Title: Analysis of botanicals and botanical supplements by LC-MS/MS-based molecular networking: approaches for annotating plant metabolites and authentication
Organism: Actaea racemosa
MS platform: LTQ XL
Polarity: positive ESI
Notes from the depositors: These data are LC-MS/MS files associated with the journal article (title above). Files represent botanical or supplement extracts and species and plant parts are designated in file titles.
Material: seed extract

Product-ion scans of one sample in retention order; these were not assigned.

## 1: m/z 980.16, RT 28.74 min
m/z, Intensität
671.77, 347
685.73, 331
687.74, 295
757.09, 186
832.64, 862
837.08, 264
843.85, 232
851.91, 552
865.92, 999
875.21, 173
894.02, 367
935.07, 230
961.78, 651
979.95, 321

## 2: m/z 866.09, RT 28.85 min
m/z, Intensität
582.75, 991
583.60, 56
723.98, 999
724.86, 96
744.31, 12
785.26, 17
814.70, 10
832.02, 148
835.93, 22
837.05, 12
844.98, 28
846.60, 427
847.39, 153
865.74, 56

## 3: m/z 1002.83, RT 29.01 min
m/z, Intensität
627.02, 999
652.12, 448
747.55, 113
769.01, 322
808.79, 371
835.27, 148
876.12, 320
876.74, 364
921.93, 166
944.23, 189
975.84, 125
984.12, 137
986.08, 171
993.95, 151

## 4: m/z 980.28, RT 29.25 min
m/z, Intensität
605.00, 297
746.37, 999
797.19, 252
824.94, 244
836.23, 922
838.20, 377
852.54, 309
862.18, 333
866.03, 743
880.91, 242
887.87, 273
890.64, 227
921.84, 572
949.97, 328

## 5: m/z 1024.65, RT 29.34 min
m/z, Intensität
509.48, 93
649.20, 134
711.63, 131
790.04, 190
791.22, 999
821.15, 230
837.84, 135
879.25, 182
882.63, 107
888.05, 160
910.04, 202
956.48, 125
1001.55, 423
1007.37, 96

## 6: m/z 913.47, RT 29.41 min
m/z, Intensität
497.65, 97
617.30, 112
691.39, 205
692.25, 143
726.58, 205
776.93, 168
791.28, 148
818.00, 145
845.44, 220
853.84, 156
855.15, 170
874.60, 101
894.81, 271
913.50, 999

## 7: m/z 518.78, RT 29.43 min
m/z, Intensität
343.28, 486
383.00, 459
391.02, 324
392.98, 827
400.79, 320
403.02, 831
444.78, 259
450.82, 999
458.19, 274
459.50, 329
461.51, 426
487.88, 327
501.66, 404
518.74, 805

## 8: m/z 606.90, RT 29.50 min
m/z, Intensität
350.25, 180
448.94, 231
486.28, 191
488.73, 309
490.78, 770
539.14, 212
546.33, 292
547.51, 481
577.11, 255
584.73, 213
586.52, 191
587.33, 165
589.87, 299
606.60, 999

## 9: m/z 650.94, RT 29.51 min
m/z, Intensität
411.18, 184
465.35, 218
473.42, 287
490.85, 999
507.36, 507
509.58, 277
525.25, 276
534.92, 274
551.32, 225
565.42, 236
576.34, 933
615.31, 230
629.09, 502
650.65, 832

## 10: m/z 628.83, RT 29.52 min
m/z, Intensität
331.31, 168
439.12, 149
502.77, 281
510.31, 349
553.83, 184
560.21, 477
560.92, 999
570.07, 142
571.66, 561
572.86, 357
587.73, 156
592.59, 167
608.10, 207
611.96, 159

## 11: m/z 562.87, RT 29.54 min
m/z, Intensität
328.21, 306
357.28, 548
390.88, 432
400.76, 875
436.69, 634
444.84, 710
447.58, 295
503.83, 792
505.04, 384
505.74, 276
533.46, 446
544.58, 953
548.57, 370
562.72, 999

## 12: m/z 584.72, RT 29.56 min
m/z, Intensität
261.31, 246
319.22, 429
399.58, 288
428.64, 272
459.29, 256
469.17, 284
496.78, 719
517.11, 539
525.54, 272
527.80, 263
555.00, 532
566.51, 342
567.54, 999
585.10, 213

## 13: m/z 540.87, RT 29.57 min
m/z, Intensität
275.30, 905
379.17, 251
380.95, 487
415.19, 451
419.89, 353
439.24, 236
455.28, 519
473.08, 610
483.30, 373
495.30, 271
505.52, 999
518.66, 727
523.54, 317
524.56, 335

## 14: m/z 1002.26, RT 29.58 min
m/z, Intensität
487.55, 266
489.62, 232
719.47, 441
767.89, 810
826.92, 999
860.10, 703
861.00, 655
888.42, 347
904.22, 513
933.96, 778
944.54, 721
955.27, 261
957.57, 596
983.50, 279

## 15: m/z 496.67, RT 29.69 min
m/z, Intensität
216.93, 100
265.13, 277
280.78, 212
371.13, 425
380.90, 635
382.70, 562
411.00, 115
428.40, 999
429.15, 940
439.08, 159
453.83, 100
461.61, 100
467.96, 210
479.52, 173

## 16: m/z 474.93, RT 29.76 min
m/z, Intensität
263.38, 392
357.33, 895
358.93, 999
359.57, 331
370.94, 579
387.43, 290
407.26, 875
415.46, 804
416.63, 530
417.56, 405
429.32, 491
431.62, 255
456.73, 759
475.33, 228

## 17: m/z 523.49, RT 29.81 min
m/z, Intensität
298.48, 24
341.22, 27
393.42, 454
394.37, 174
403.10, 44
455.20, 35
456.16, 30
491.64, 29
493.44, 106
494.50, 29
505.72, 25
508.53, 999
509.64, 271
523.56, 50

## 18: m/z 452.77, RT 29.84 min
m/z, Intensität
216.82, 439
219.05, 433
309.23, 185
325.10, 188
333.12, 65
334.95, 58
336.97, 55
363.43, 67
384.42, 280
385.20, 999
395.67, 139
417.48, 90
434.42, 95
435.48, 172

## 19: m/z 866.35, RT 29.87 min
m/z, Intensität
582.80, 999
583.68, 63
691.21, 30
724.03, 727
724.84, 106
728.13, 25
782.10, 21
797.97, 11
832.17, 39
846.53, 376
847.15, 391
850.98, 10

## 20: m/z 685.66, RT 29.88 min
m/z, Intensität
391.55, 398
515.23, 234
559.58, 499
585.44, 281
599.73, 812
617.00, 341
617.89, 529
625.60, 722
627.59, 999
651.35, 721
655.54, 403
657.29, 264
667.54, 803
685.77, 536

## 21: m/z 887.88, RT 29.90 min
m/z, Intensität
583.85, 10
604.84, 999
605.68, 27
669.56, 14
684.35, 17
745.81, 594
746.43, 261
785.35, 17
819.90, 38
829.03, 22
841.89, 12
864.96, 11
868.72, 17

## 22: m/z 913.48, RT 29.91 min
m/z, Intensität
657.93, 453
671.63, 242
738.75, 306
770.28, 519
796.93, 303
808.10, 248
822.46, 279
854.02, 304
867.82, 527
881.29, 481
883.56, 355
890.10, 573
898.90, 999
913.60, 562

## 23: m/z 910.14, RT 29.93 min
m/z, Intensität
626.59, 660
627.40, 598
767.99, 999
768.94, 130
783.87, 19
817.65, 21
836.73, 19
847.43, 23
851.76, 26
865.36, 26
867.45, 17
875.35, 21
881.25, 18
910.03, 83

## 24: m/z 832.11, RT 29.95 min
m/z, Intensität
455.73, 352
565.65, 463
575.62, 351
589.81, 301
651.72, 278
763.82, 310
764.93, 672
787.65, 999
797.65, 378
803.52, 496
812.20, 466
812.95, 474
817.27, 357
831.79, 651

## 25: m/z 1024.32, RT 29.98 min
m/z, Intensität
649.12, 999
767.86, 238
780.74, 518
790.82, 380
796.74, 262
866.05, 224
880.56, 316
910.64, 299
924.40, 369
954.62, 293
961.91, 787
980.01, 798
981.97, 346
1005.46, 722

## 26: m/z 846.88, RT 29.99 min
m/z, Intensität
549.93, 92
652.00, 999
652.79, 372
684.58, 98
685.64, 149
746.14, 285
753.27, 85
778.97, 183
787.73, 139
788.76, 159
817.58, 323
818.45, 92
826.65, 268
827.27, 117

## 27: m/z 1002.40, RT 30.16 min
m/z, Intensität
626.99, 815
714.96, 180
724.10, 228
724.97, 219
768.05, 750
769.06, 297
860.39, 349
874.92, 262
902.58, 213
907.16, 332
957.85, 291
959.29, 306
963.29, 206
972.47, 999

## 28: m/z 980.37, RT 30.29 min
m/z, Intensität
593.73, 273
604.83, 578
745.88, 283
786.70, 423
794.60, 408
795.75, 330
838.10, 787
852.46, 999
880.19, 394
905.54, 544
922.11, 393
934.56, 699
960.65, 300
962.99, 276

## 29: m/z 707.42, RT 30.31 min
m/z, Intensität
485.23, 349
581.71, 220
586.98, 275
587.68, 244
591.35, 388
607.57, 191
622.57, 273
638.83, 999
649.94, 552
663.67, 187
671.84, 181
687.75, 759
689.34, 257
707.79, 533

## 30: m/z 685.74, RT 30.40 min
m/z, Intensität
379.46, 288
405.49, 422
452.93, 659
496.10, 434
559.15, 333
569.25, 321
613.55, 257
625.54, 619
626.76, 449
627.76, 656
657.05, 249
666.15, 643
667.66, 999
673.97, 592
